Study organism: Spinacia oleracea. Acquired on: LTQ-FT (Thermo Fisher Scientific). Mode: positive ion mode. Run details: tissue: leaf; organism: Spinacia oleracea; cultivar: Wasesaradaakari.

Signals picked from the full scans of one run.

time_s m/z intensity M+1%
1106 789.732 1.3e4 -
1106 502.564 9.4e3 -
1106 469.354 9.3e3 -
1106 460.679 8.4e3 -
1106 425.242 7.3e3 -
1108 308.001 9.2e3 -
1108 249.206 7.3e3 -
1110 440.149 2.0e4 -
1112 381.036 9.3e3 -
1112 399.165 9.0e3 -
1114 541.282 1.2e4 -
1114 818.272 8.6e3 -
1114 591.172 8.2e3 -
1116 551.353 1.1e4 68
1117 350.117 2.4e4 -
1117 1120.733 8.2e3 -
1117 656.213 7.9e3 -
1119 331.819 1.1e4 -
1119 823.246 1.0e4 -
1119 484.209 9.8e3 -
1119 573.314 9.6e3 -
1119 368.560 8.3e3 -
1121 588.321 2.1e4 -
1121 1382.035 1.2e4 -
1121 588.606 8.5e3 -
1122 951.264 3.0e4 -
1122 588.178 2.9e4 -
1122 607.204 2.7e4 34
1122 510.740 2.1e4 -
1122 588.464 1.9e4 -
1122 685.873 1.6e4 114
1122 496.725 1.4e4 51
1122 810.387 1.3e4 -
1122 1054.053 1.1e4 -
1122 587.892 1.1e4 -
1122 515.032 9.9e3 -
1122 801.246 9.1e3 -
1122 514.780 8.5e3 -
1122 1054.385 7.2e3 -
1124 588.035 2.3e4 -
1124 686.040 2.2e4 64
1124 728.119 1.4e4 -
1124 1117.693 9.9e3 -
1126 381.036 9.3e3 -
1128 674.860 2.6e4 49
1128 471.856 1.4e4 -
1128 589.819 1.3e4 -
1128 691.000 1.2e4 -
1130 1123.681 1.8e4 -
1130 614.218 1.2e4 -
1130 789.708 9.1e3 -
1130 610.212 7.7e3 -
1132 406.165 2.8e4 -
1132 789.777 1.6e4 -
1132 552.854 1.5e4 -
1132 935.382 1.5e4 -
1132 502.596 1.0e4 -
1133 425.257 2.7e4 -
1133 460.696 2.6e4 -
1133 502.577 2.5e4 -
1133 269.802 2.2e4 -
1133 425.252 2.0e4 -
1133 657.216 2.0e4 -
1133 215.843 1.9e4 -
1133 269.804 1.8e4 -
1133 394.876 1.8e4 -
1133 215.842 1.7e4 -
1133 179.868 1.6e4 -
1133 154.173 1.1e4 -
1133 215.844 1.1e4 -
1133 394.867 9.1e3 -
1133 179.870 8.4e3 -
1133 460.672 8.2e3 -
1133 223.479 7.9e3 -
1135 425.245 3.0e4 -
1135 502.560 2.8e4 -
1135 921.345 2.8e4 -
1135 368.546 2.6e4 -
1135 1048.896 2.3e4 -
1135 236.184 2.2e4 -
1135 359.734 2.1e4 -
1135 359.730 2.1e4 -
1135 539.593 2.0e4 -
1135 1048.627 1.9e4 126
1135 269.799 1.8e4 -
1135 179.869 1.8e4 -
1135 359.738 1.7e4 -
1135 345.513 1.7e4 -
1135 539.603 1.6e4 -
1135 460.690 1.6e4 -
1135 1048.939 1.5e4 -
1135 368.551 1.1e4 -
1135 215.840 1.0e4 -
1135 1079.155 9.7e3 -
1135 134.901 8.6e3 -
1135 1048.795 8.4e3 -
1135 163.859 8.3e3 -
1135 327.715 7.7e3 -
1135 154.173 7.6e3 -
1135 610.270 7.4e3 -
1135 223.476 7.2e3 -
1137 786.794 3.1e4 -
1137 789.758 3.1e4 -
1137 1105.644 2.4e4 -
1137 425.262 2.2e4 -
1137 921.379 2.2e4 -
1137 394.887 2.1e4 -
1137 552.842 1.6e4 -
1137 607.204 1.4e4 -
1137 425.269 1.1e4 -
1137 368.563 1.1e4 -
1139 529.455 1.5e4 -
1139 502.583 1.3e4 -
1139 382.030 8.4e3 -
1140 635.144 3.1e4 -
1140 308.001 1.1e4 -
1140 769.215 8.4e3 -
1142 691.017 1.3e4 -
1144 471.187 3.0e4 31
1144 350.117 2.1e4 -
1146 648.254 2.4e4 -
1146 236.184 2.0e4 -
1146 552.827 1.8e4 -
1146 502.571 1.8e4 -
1146 1105.624 1.2e4 -
1146 1054.054 7.8e3 -
1148 631.228 1.5e4 -
1148 266.233 7.6e3 -
1150 671.183 2.7e4 -
1150 789.720 1.1e4 -
1150 407.168 7.3e3 -
1152 1289.366 2.3e4 -
1152 309.998 1.2e4 -
1152 610.212 8.9e3 33
1152 1140.658 8.7e3 -
1154 473.202 1.3e4 -
1157 951.263 2.2e4 39
1159 1000.703 2.9e4 -
1159 1067.805 2.4e4 -
1159 732.946 2.1e4 -
1159 732.802 2.1e4 -
1159 854.935 2.0e4 -
1159 854.768 1.9e4 -
1159 655.958 1.2e4 -
1159 245.186 1.1e4 -
1159 855.268 9.3e3 -
1161 614.255 3.0e4 -
1161 527.954 2.7e4 -
1161 552.831 2.7e4 -
1161 791.261 2.5e4 126
1161 678.797 2.2e4 -
1161 394.881 2.1e4 -
1161 502.576 2.0e4 -
1161 593.446 1.9e4 -
1161 1105.639 1.9e4 -
1161 425.257 1.9e4 -
1161 527.730 9.8e3 -
1161 345.522 9.6e3 -
1161 423.151 7.8e3 -
1163 394.892 2.9e4 -
1163 594.496 2.8e4 -
1163 379.039 2.8e4 -
1163 595.097 2.6e4 -
1163 502.584 2.6e4 -
1163 425.267 2.6e4 -
1163 460.703 2.5e4 -
1163 1382.057 2.3e4 -
1163 368.566 2.0e4 -
1163 743.119 1.6e4 45
1163 1043.295 1.4e4 62
1163 269.800 1.4e4 -
1163 359.739 1.2e4 -
1163 812.419 1.2e4 -
1163 539.584 1.2e4 -
1163 743.368 1.2e4 -
1163 269.804 1.1e4 -
1163 179.868 9.2e3 -
1163 249.206 8.2e3 -
1163 813.304 8.1e3 -
1163 134.902 7.6e3 -
1163 502.594 7.5e3 -
1165 691.030 2.9e4 -
1165 350.117 2.9e4 -
1165 1097.303 2.4e4 -
1165 791.092 2.1e4 145
1165 1382.024 2.1e4 -
1165 691.018 1.9e4 -
1165 678.938 1.8e4 -
1165 502.566 1.6e4 -
1165 528.064 1.5e4 -
1165 460.686 1.3e4 -
1165 359.732 1.2e4 -
1165 527.841 1.2e4 -
1165 582.277 1.1e4 -
1165 179.869 1.1e4 -
1166 420.187 2.9e4 -
1166 594.196 9.5e3 -
1166 1011.489 7.4e3 -
1168 1081.732 2.3e4 -
1168 691.039 2.2e4 -
